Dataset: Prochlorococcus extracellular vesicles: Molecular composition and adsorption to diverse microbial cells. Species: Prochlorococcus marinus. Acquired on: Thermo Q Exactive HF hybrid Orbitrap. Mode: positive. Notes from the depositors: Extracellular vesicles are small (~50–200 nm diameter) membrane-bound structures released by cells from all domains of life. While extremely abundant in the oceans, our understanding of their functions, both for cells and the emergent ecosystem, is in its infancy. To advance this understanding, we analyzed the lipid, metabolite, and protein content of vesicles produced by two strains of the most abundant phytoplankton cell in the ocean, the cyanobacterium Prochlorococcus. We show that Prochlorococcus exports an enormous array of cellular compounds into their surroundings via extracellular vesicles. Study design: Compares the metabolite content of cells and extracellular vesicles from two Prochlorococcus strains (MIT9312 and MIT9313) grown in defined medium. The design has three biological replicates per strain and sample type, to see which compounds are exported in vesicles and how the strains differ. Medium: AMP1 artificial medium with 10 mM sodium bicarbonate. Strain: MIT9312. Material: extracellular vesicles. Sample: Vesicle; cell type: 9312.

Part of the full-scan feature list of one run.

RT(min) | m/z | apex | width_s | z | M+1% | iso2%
17.32 | 260.997 | 7.4e5 | 317 | 1 | 27 | -
17.35 | 166.064 | 4.7e6 | 438 | - | - | -
17.40 | 125.038 | 1.5e6 | 419 | - | - | -
17.41 | 181.031 | 1.3e6 | 193 | - | - | -
17.56 | 164.067 | 3.2e7 | 439 | 1 | 10 | -
17.57 | 141.051 | 2.1e6 | 418 | - | - | -
17.57 | 199.041 | 1.1e6 | 225 | - | - | -
17.62 | 192.062 | 1.2e6 | 417 | - | - | -
17.68 | 87.092 | 2.6e6 | 4 | - | - | -
17.68 | 126.103 | 1.2e6 | 4 | - | - | -
17.68 | 111.092 | 1.0e6 | 4 | - | - | -
17.68 | 130.098 | 7.6e5 | 4 | - | - | -
17.79 | 123.040 | 1.1e7 | 429 | 1 | 12 | -
17.79 | 87.092 | 8.1e6 | 4 | - | - | -
17.79 | 118.086 | 6.3e6 | 751 | - | - | -
17.79 | 126.103 | 3.9e6 | 4 | - | - | -
17.79 | 130.098 | 3.2e6 | 4 | - | - | -
17.79 | 117.066 | 3.2e6 | 4 | - | - | -
17.79 | 103.087 | 3.1e6 | 4 | 1 | 3 | -
17.79 | 111.092 | 2.4e6 | 4 | - | - | -
17.79 | 112.087 | 2.2e6 | 413 | 1 | 5 | -
17.79 | 101.071 | 2.0e6 | 7 | 1 | 5 | -
17.79 | 114.103 | 1.9e6 | 4 | - | - | -
17.79 | 140.082 | 1.7e6 | 39 | 1 | 7 | -
17.79 | 127.087 | 1.7e6 | 4 | - | - | -
17.79 | 97.077 | 1.6e6 | 613 | 1 | 5 | -
17.79 | 151.035 | 1.5e6 | 403 | - | - | -
17.79 | 113.071 | 1.3e6 | 5 | - | - | -
17.79 | 142.098 | 1.2e6 | 4 | - | - | -
17.79 | 115.087 | 1.1e6 | 4 | - | - | -
17.79 | 144.113 | 1.1e6 | 5 | - | - | -
17.79 | 102.067 | 1.1e6 | 4 | - | - | -
17.79 | 131.082 | 1.1e6 | 4 | - | - | -
17.79 | 116.082 | 1.1e6 | 4 | - | - | -
17.79 | 99.056 | 1.0e6 | 430 | - | - | -
17.79 | 124.087 | 9.5e5 | 767 | - | - | -
17.79 | 145.097 | 9.5e5 | 4 | - | - | -
17.79 | 154.097 | 9.2e5 | 4 | - | - | -
17.79 | 117.103 | 8.3e5 | 4 | - | - | -
17.79 | 126.066 | 7.6e5 | 392 | - | - | -
17.79 | 128.082 | 7.6e5 | 5 | - | - | -
17.79 | 109.076 | 7.2e5 | 4 | - | - | -
17.79 | 169.108 | 7.2e5 | 4 | - | - | -
17.79 | 100.087 | 7.2e5 | 17 | - | - | -
17.79 | 168.113 | 7.0e5 | 4 | - | - | -
17.79 | 146.092 | 6.9e5 | 4 | - | - | -
18.11 | 197.008 | 1.0e6 | 223 | - | - | -
18.35 | 180.044 | 3.5e6 | 375 | 1 | 6 | -
19.24 | 119.082 | 7.2e5 | 6 | - | - | -
20.92 | 119.082 | 1.3e6 | 7 | - | - | -
21.10 | 98.072 | 3.6e6 | 754 | 1 | 5 | -
21.10 | 214.090 | 1.7e6 | 73 | - | - | -
21.38 | 212.095 | 4.1e6 | 29 | 1 | 7 | -
21.46 | 139.018 | 5.1e6 | 372 | 1 | 4 | -
21.62 | 103.087 | 1.4e6 | 10 | 1 | 6 | -
21.62 | 119.082 | 1.1e6 | 10 | 1 | 4 | -
21.62 | 85.077 | 1.1e6 | 13 | - | - | -
21.66 | 357.934 | 1.3e6 | 135 | - | - | -
21.66 | 414.884 | 8.2e5 | 113 | 1 | 15 | 15
21.79 | 114.092 | 9.2e5 | 629 | - | - | -
22.50 | 119.082 | 9.3e5 | 9 | - | - | -
22.71 | 242.999 | 8.6e5 | 58 | - | - | -
22.82 | 223.954 | 1.0e6 | 39 | 1 | 12 | 15
22.83 | 122.071 | 1.3e6 | 620 | - | - | -
22.83 | 262.907 | 1.0e6 | 48 | - | - | -
22.85 | 163.033 | 1.3e6 | 37 | 1 | 13 | 15
22.85 | 122.006 | 1.2e6 | 40 | 1 | 13 | 15
22.85 | 222.920 | 9.7e5 | 11 | 1 | 13 | 15
22.87 | 142.948 | 6.1e6 | 15 | - | - | -
22.87 | 183.975 | 3.2e6 | 15 | 1 | 3 | -
22.87 | 120.972 | 1.8e6 | 14 | - | - | -
22.87 | 244.902 | 8.6e5 | 12 | 1 | 14 | 13
22.88 | 110.072 | 1.4e6 | 539 | 1 | 7 | -
22.88 | 144.927 | 1.1e6 | 15 | - | - | -
22.90 | 164.930 | 1.1e7 | 15 | - | - | -
22.90 | 161.999 | 1.4e6 | 15 | 1 | 12 | 12
22.90 | 160.965 | 7.3e5 | 15 | 1 | 15 | 17
22.91 | 204.922 | 4.7e6 | 15 | - | - | -
22.91 | 186.944 | 4.2e6 | 17 | 1 | 12 | 14
22.91 | 226.936 | 3.9e6 | 22 | 1 | 13 | 2
22.91 | 202.921 | 1.2e6 | 16 | - | - | -
22.91 | 205.956 | 8.8e5 | 14 | - | - | -
22.91 | 248.912 | 7.5e5 | 16 | - | - | -
22.93 | 186.912 | 4.8e6 | 17 | - | - | -
22.93 | 292.908 | 3.5e6 | 23 | - | - | -
22.93 | 268.893 | 7.6e5 | 18 | - | - | -
22.94 | 119.082 | 1.2e6 | 5 | - | - | -
22.96 | 226.904 | 8.1e6 | 18 | - | - | -
22.96 | 266.897 | 5.6e6 | 21 | - | - | -
22.96 | 668.824 | 1.1e6 | 26 | - | - | -
22.96 | 310.912 | 1.0e6 | 18 | - | - | -
22.96 | 376.858 | 9.3e5 | 22 | - | - | -
22.96 | 416.877 | 8.9e5 | 20 | - | - | -
22.96 | 270.894 | 8.6e5 | 17 | - | - | -
22.96 | 354.877 | 7.0e5 | 15 | - | - | -
22.97 | 358.880 | 2.3e6 | 22 | 1 | 13 | 13
22.97 | 464.844 | 2.1e6 | 26 | 1 | 19 | 15
22.97 | 332.868 | 2.1e6 | 23 | - | - | -
22.97 | 398.840 | 1.2e6 | 25 | - | - | -
22.97 | 500.859 | 1.0e6 | 23 | - | - | -
